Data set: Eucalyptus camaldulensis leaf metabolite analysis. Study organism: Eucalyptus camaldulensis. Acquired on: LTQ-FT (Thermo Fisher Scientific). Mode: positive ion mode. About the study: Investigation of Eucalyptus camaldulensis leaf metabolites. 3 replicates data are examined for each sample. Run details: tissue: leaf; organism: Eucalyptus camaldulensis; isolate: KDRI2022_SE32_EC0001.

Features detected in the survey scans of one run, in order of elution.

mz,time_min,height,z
378.025,40.42,2.4e4,-
1055.457,40.42,1.6e4,1
1051.563,40.42,1.1e4,-
1123.595,40.45,1.4e4,1
563.249,40.47,5.9e4,1
1034.537,40.47,3.9e4,1
1039.492,40.47,2.2e4,1
713.374,40.47,1.4e4,-
553.265,40.50,3.6e4,1
377.042,40.50,2.7e4,-
236.185,40.50,2.6e4,-
822.450,40.50,2.2e4,1
567.281,40.50,1.4e4,-
565.265,40.53,2.7e4,-
827.406,40.53,1.7e4,1
610.259,40.53,1.4e4,-
587.247,40.53,1.3e4,-
271.188,40.61,1.6e4,-
610.274,40.64,1.2e4,-
380.033,40.69,6.1e4,-
629.392,40.69,4.9e4,1
549.234,40.72,1.2e4,-
641.262,40.78,1.2e4,-
1124.728,40.81,1.0e4,-
697.342,40.84,6.2e4,1
639.339,40.84,2.2e4,-
692.387,40.86,6.4e4,1
573.232,40.86,1.4e4,-
692.354,40.86,1.1e4,1
729.277,40.89,5.2e4,1
543.318,40.89,5.0e4,1
629.271,40.89,2.4e4,1
378.025,40.89,2.2e4,-
657.349,40.89,1.9e4,1
457.368,40.89,1.5e4,-
751.259,40.89,1.5e4,-
610.350,40.89,1.3e4,-
329.644,40.92,3.4e4,-
565.265,40.92,2.3e4,-
329.134,40.92,1.5e4,-
535.289,40.92,1.1e4,-
551.250,41.00,3.1e4,1
1032.535,41.08,7.7e4,1
251.092,41.08,2.5e4,-
524.277,41.08,1.4e4,-
567.315,41.08,1.1e4,-
309.991,41.08,1.1e4,-
709.342,41.11,1.1e4,-
543.319,41.16,5.0e4,1
235.177,41.16,4.1e4,-
607.267,41.16,1.1e4,-
319.621,41.19,4.3e4,-
609.272,41.19,1.2e4,-
657.226,41.21,3.2e4,-
638.207,41.21,3.0e4,1
563.249,41.21,2.3e4,-
236.056,41.24,1.3e4,-
308.002,41.26,7.5e4,1
380.035,41.26,6.3e4,-
251.092,41.26,5.3e4,-
363.205,41.26,4.8e4,-
311.995,41.26,2.1e4,-
609.264,41.26,1.8e4,-
320.123,41.26,1.8e4,-
378.030,41.26,1.7e4,-
610.276,41.26,1.4e4,-
658.215,41.26,1.2e4,-
1294.510,41.29,1.8e4,1
676.254,41.29,1.1e4,-
1313.551,41.31,6.0e4,1
363.203,41.31,5.0e4,1
567.208,41.31,3.7e4,-
388.151,41.31,2.0e4,-
329.139,41.33,5.8e4,2
251.092,41.33,4.8e4,-
329.636,41.33,3.7e4,-
407.181,41.33,2.0e4,1
359.751,41.36,1.1e4,-
308.001,41.38,6.4e4,-
679.261,41.38,4.4e4,1
330.146,41.38,3.4e4,-
657.328,41.38,1.2e4,-
702.265,41.41,4.5e4,2
658.262,41.41,2.3e4,-
380.033,41.45,7.0e4,1
1048.531,41.45,4.1e4,1
236.184,41.45,3.1e4,-
379.039,41.45,2.5e4,-
501.170,41.45,1.6e4,-
329.129,41.45,1.2e4,-
551.284,41.51,2.3e4,-
311.995,41.53,2.1e4,-
546.329,41.53,1.4e4,-
309.998,41.56,4.8e4,-
540.613,41.56,2.6e4,-
1034.542,41.56,1.3e4,-
571.267,41.56,1.2e4,-
589.216,41.59,3.2e4,1
610.350,41.59,1.7e4,1
952.515,41.59,1.5e4,1
455.280,41.59,1.3e4,1
957.471,41.59,1.1e4,1
380.033,41.62,6.2e4,-
1030.519,41.62,2.1e4,-
609.272,41.62,1.3e4,-
583.310,41.67,1.3e4,-
1048.529,41.73,3.2e4,1
543.318,41.78,6.9e4,1
658.296,41.78,2.6e4,-
671.293,41.81,4.4e4,1
236.184,41.81,2.7e4,-
377.042,41.81,2.7e4,-
379.039,41.81,2.3e4,-
629.271,41.81,1.6e4,-
427.124,41.81,1.4e4,-
336.150,41.84,1.0e4,-
1031.521,41.87,1.5e4,1
323.620,41.89,1.5e4,-
593.277,41.89,1.3e4,-
271.188,41.89,1.1e4,-
319.621,42.01,2.7e4,2
790.461,42.01,2.5e4,1
795.416,42.01,2.5e4,1
567.278,42.01,1.7e4,-
562.323,42.01,1.2e4,-
236.184,42.04,2.5e4,-
524.276,42.04,1.3e4,-
638.250,42.07,1.8e4,1
324.122,42.07,1.3e4,-
380.033,42.10,6.0e4,-
677.376,42.10,5.2e4,1
309.999,42.10,4.3e4,-
407.193,42.10,3.6e4,-
646.219,42.10,2.1e4,-
571.266,42.10,1.6e4,-
699.324,42.10,1.5e4,-
659.365,42.10,1.2e4,-
694.369,42.10,1.1e4,-
667.327,42.12,3.2e4,2
646.204,42.15,3.4e4,1
205.195,42.19,6.5e4,-
205.192,42.19,1.5e4,-
463.416,42.19,1.2e4,-
205.194,42.19,1.2e4,-
481.409,42.19,1.1e4,-
205.195,42.22,5.9e4,-
581.188,42.22,3.5e4,-
223.206,42.22,2.6e4,-
609.264,42.22,2.0e4,-
449.247,42.22,1.4e4,-
647.226,42.22,1.4e4,-
481.416,42.22,1.3e4,-
679.261,42.25,3.9e4,1
646.248,42.25,2.5e4,1
329.135,42.27,4.9e4,2
657.304,42.27,2.9e4,1
1313.553,42.27,2.7e4,1
407.181,42.27,1.3e4,-
251.092,42.30,2.8e4,-
329.139,42.30,2.6e4,2
657.226,42.30,2.6e4,1
363.203,42.30,2.4e4,-
658.261,42.30,1.8e4,-
329.128,42.30,1.2e4,-
657.319,42.30,1.1e4,-
380.033,42.33,5.4e4,-
377.042,42.33,2.8e4,-
806.457,42.36,3.2e4,1
811.408,42.36,2.3e4,1
409.163,42.36,1.6e4,-
309.999,42.39,3.3e4,-
404.208,42.42,2.2e4,-
387.180,42.46,1.1e4,-
599.386,42.48,5.9e4,1
308.001,42.48,5.4e4,-
599.424,42.48,3.4e4,1
271.188,42.51,2.0e4,-
810.902,42.51,1.8e4,-
249.206,42.51,1.3e4,-
615.406,42.54,3.7e4,1
677.377,42.54,2.1e4,-
694.369,42.54,1.6e4,-
699.324,42.54,1.2e4,-
380.036,42.56,5.9e4,-
599.402,42.56,4.1e4,-
609.264,42.56,2.5e4,-
1123.655,42.56,2.0e4,-
699.349,42.56,1.8e4,-
694.392,42.56,1.5e4,-
618.347,42.62,1.1e4,1
357.134,42.65,1.2e4,-
249.206,42.73,4.1e4,-
455.280,42.73,1.1e4,-
271.183,42.76,1.8e4,1
257.081,42.76,1.6e4,-
271.185,42.76,1.1e4,-
249.207,42.79,3.9e4,1
266.233,42.79,1.4e4,-
257.081,42.82,3.0e4,-
271.183,42.82,2.0e4,1
